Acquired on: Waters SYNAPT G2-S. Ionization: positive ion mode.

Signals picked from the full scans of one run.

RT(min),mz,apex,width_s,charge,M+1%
3.87,284.293,1.8e2,5,-,-
3.87,86.946,1.5e2,4,-,-
3.87,279.862,1.1e2,6,-,-
3.89,170.091,1.8e2,10,-,-
3.89,116.968,1.8e2,8,-,-
3.89,98.966,1.5e2,9,-,-
3.89,140.989,1.0e2,5,-,-
3.90,192.944,2.7e2,6,-,-
3.90,284.236,1.8e2,18,-,-
3.90,250.118,1.1e2,4,-,-
3.91,100.950,2.5e2,5,-,-
3.91,195.117,1.6e2,8,-,-
3.91,130.960,9.6e1,3,-,-
3.91,193.916,9.1e1,3,-,-
3.92,195.909,3.4e2,7,-,-
3.92,181.104,2.4e2,7,-,-
3.92,219.932,9.4e1,6,-,-
3.93,413.274,2.9e2,6,-,-
3.93,195.905,2.3e2,4,-,-
3.93,174.122,1.7e2,3,-,-
3.94,103.950,8.4e1,3,-,-
3.95,214.917,3.3e2,6,-,-
3.95,131.923,3.0e2,11,-,-
3.95,301.075,2.5e2,6,-,-
3.95,149.017,2.1e2,19,-,-
3.95,140.063,2.1e2,15,-,-
3.95,230.890,1.7e2,3,-,-
3.95,143.974,8.6e1,7,-,-
3.95,158.955,7.9e1,6,-,-
3.95,173.076,2.5e2,4,-,-
3.95,139.956,2.1e2,6,-,-
3.95,166.953,2.0e2,5,-,-
3.95,120.004,1.9e2,6,-,-
3.95,122.053,1.5e2,5,-,-
3.95,135.983,1.3e2,6,-,-
3.96,191.937,3.8e2,12,-,-
3.96,102.006,3.5e2,5,-,-
3.96,111.962,3.0e2,6,-,-
3.96,142.954,1.5e2,4,-,-
3.96,193.923,1.4e2,3,-,-
3.96,135.038,1.4e2,2,-,-
3.96,119.079,9.7e1,5,-,-
3.97,179.985,1.9e2,8,-,-
3.97,172.971,1.9e2,4,-,-
4.00,161.091,1.7e2,4,-,-
4.00,177.122,1.4e2,5,-,-
4.00,156.071,1.4e2,6,-,-
4.00,145.030,1.3e2,17,-,-
4.00,92.959,1.1e2,7,-,-
4.00,110.003,9.9e1,6,-,-
4.00,174.122,7.8e1,5,-,-
4.01,183.109,4.1e2,13,-,-
4.01,391.269,1.9e2,5,-,-
4.01,125.980,1.8e2,36,-,-
4.01,270.918,7.8e1,6,-,-
4.02,200.142,4.5e2,20,-,-
4.02,198.128,2.1e2,5,-,-
4.02,284.291,2.1e2,3,-,-
4.02,142.961,1.8e2,6,-,-
4.02,92.993,1.6e2,8,-,-
4.02,114.977,1.5e2,5,-,-
4.02,258.886,1.5e2,3,-,-
4.02,218.863,1.1e2,3,-,-
4.03,207.981,1.5e2,12,-,-
4.03,295.894,9.2e1,6,-,-
4.03,137.958,3.3e2,11,-,-
4.03,197.125,3.1e2,5,-,-
4.03,229.138,1.6e2,3,-,-
4.03,133.921,1.3e2,5,-,-
4.03,117.930,1.3e2,6,-,-
4.03,240.889,6.5e1,5,-,-
4.04,171.144,4.0e2,9,-,-
4.04,193.925,2.6e2,4,-,-
4.04,195.910,2.2e2,5,-,-
4.04,302.080,1.2e2,7,-,-
4.04,168.949,1.2e2,7,-,-
4.04,91.047,1.1e2,6,-,-
4.05,159.111,9.9e1,5,-,-
4.06,218.925,1.7e2,2,-,-
4.06,199.176,1.5e2,16,-,-
4.06,179.059,1.3e2,10,-,-
4.06,222.126,7.8e1,4,-,-
4.08,246.860,2.4e2,2,-,-
4.08,140.955,2.1e2,17,-,-
4.08,182.131,1.1e2,2,-,-
4.08,60.979,1.0e2,4,-,-
4.08,150.908,9.1e1,4,-,-
4.08,95.966,3.3e2,15,-,-
4.08,136.915,3.0e2,3,-,-
4.08,99.962,2.7e2,5,-,-
4.08,100.926,2.3e2,4,-,-
4.08,136.925,2.3e2,6,-,-
4.08,114.960,2.0e2,5,-,-
4.08,177.945,2.0e2,6,-,-
4.09,156.037,4.2e2,6,-,-
4.09,166.953,2.7e2,2,-,-
4.09,142.956,2.3e2,15,-,-
4.09,413.273,2.3e2,13,-,-
4.09,241.883,1.6e2,6,-,-
4.09,126.981,1.6e2,17,-,-
4.10,140.061,2.0e2,5,-,-
4.10,92.960,1.2e2,10,-,-
4.10,135.111,1.1e2,5,-,-
4.10,103.949,1.1e2,5,-,-
4.11,141.977,1.9e2,5,-,-
4.12,214.136,1.8e2,8,-,-
4.12,112.960,1.2e2,5,-,-
4.12,192.142,1.1e2,4,-,-
4.13,214.914,4.4e2,3,-,-
4.13,413.279,1.7e2,8,-,-
4.13,258.882,1.5e2,11,-,-
4.13,127.950,1.5e2,5,-,-
4.14,312.326,2.7e2,6,-,-
4.14,163.034,1.5e2,3,-,-
4.14,115.000,1.3e2,7,-,-
4.14,138.966,1.2e2,20,-,-
4.14,143.952,9.7e1,6,-,-
4.14,162.931,8.6e1,7,-,-
4.15,195.907,4.0e2,11,-,-
4.15,102.007,3.0e2,12,-,-
4.16,183.106,4.0e2,4,-,-
4.16,199.176,1.7e2,9,-,-
4.16,194.949,1.1e2,6,-,-
4.16,144.977,8.9e1,9,-,-
4.17,140.960,2.3e2,10,-,-
4.17,172.126,2.3e2,7,-,-
4.17,151.916,1.9e2,11,-,-
4.17,181.105,1.6e2,7,-,-
4.17,195.118,1.4e2,7,-,-
4.21,229.138,2.0e2,7,-,-
4.21,124.949,1.9e2,6,-,-
4.21,118.080,1.8e2,8,-,-
4.21,367.268,1.7e2,6,-,-
4.21,184.991,1.6e2,7,-,-
4.21,209.977,1.5e2,7,-,-
4.22,268.906,2.4e2,7,-,-
4.22,429.252,2.2e2,4,-,-
4.22,201.885,1.5e2,4,-,-
4.22,89.064,1.1e2,7,-,-
4.22,125.967,7.8e1,9,-,-
4.23,268.913,3.1e2,3,-,-
4.24,200.141,4.5e2,10,-,-
4.24,181.927,2.1e2,21,-,-
4.24,230.884,1.8e2,4,-,-
4.24,182.130,1.1e2,12,-,-
4.24,189.935,8.4e1,4,-,-
4.25,190.929,2.4e2,6,-,-
4.25,177.942,1.6e2,8,-,-
4.25,138.983,1.3e2,4,-,-
4.26,170.093,1.4e2,6,-,-
4.26,130.960,1.1e2,3,-,-
4.26,112.949,9.3e1,7,-,-
4.26,222.954,5.9e1,3,-,-
4.27,191.938,2.2e2,3,-,-
4.27,192.945,2.2e2,8,-,-
4.27,93.967,1.5e2,4,-,-
4.27,156.071,6.0e1,4,-,-
4.28,280.872,1.3e2,9,-,-
4.28,182.185,1.1e2,11,-,-
4.29,281.099,2.2e2,17,-,-
4.29,161.090,1.9e2,6,-,-
4.29,126.981,1.8e2,5,-,-
4.29,127.950,1.5e2,9,-,-
4.29,157.078,1.2e2,4,-,-
4.29,187.122,1.1e2,6,-,-
4.29,88.974,8.5e1,3,-,-
4.30,136.925,3.1e2,6,-,-
4.30,122.053,2.4e2,5,-,-
4.30,135.074,1.4e2,11,-,-
4.30,89.932,1.2e2,6,-,-
4.31,104.002,4.3e2,16,-,-
4.31,301.076,3.2e2,4,-,-
4.31,140.963,2.4e2,6,-,-
4.31,176.978,1.7e2,5,-,-
4.31,114.956,1.6e2,5,-,-
4.31,241.882,1.5e2,7,-,-
4.32,131.924,2.9e2,7,-,-
4.32,214.138,2.7e2,5,-,-
4.32,139.958,2.3e2,8,-,-
4.32,142.960,2.1e2,11,-,-
4.32,114.960,1.7e2,4,-,-
4.32,131.075,1.4e2,5,-,-
4.33,154.977,2.5e2,4,-,-
4.33,163.106,1.3e2,4,-,-
4.33,97.984,9.0e1,8,-,-
4.34,142.955,2.7e2,3,-,-
4.34,140.997,1.9e2,6,-,-
4.35,183.108,2.4e2,9,-,-
4.35,246.860,2.0e2,4,-,-
4.35,230.955,1.3e2,3,-,-
4.36,191.936,3.7e2,6,-,-
4.36,141.977,2.8e2,5,-,-
4.36,260.935,1.6e2,8,-,-
4.36,154.983,1.3e2,6,-,-
4.36,130.961,1.2e2,7,-,-
4.36,193.925,1.0e2,4,-,-
4.37,138.965,2.0e2,10,-,-
4.37,122.089,1.3e2,6,-,-
4.37,195.119,1.2e2,7,-,-
4.37,383.261,1.0e2,8,-,-
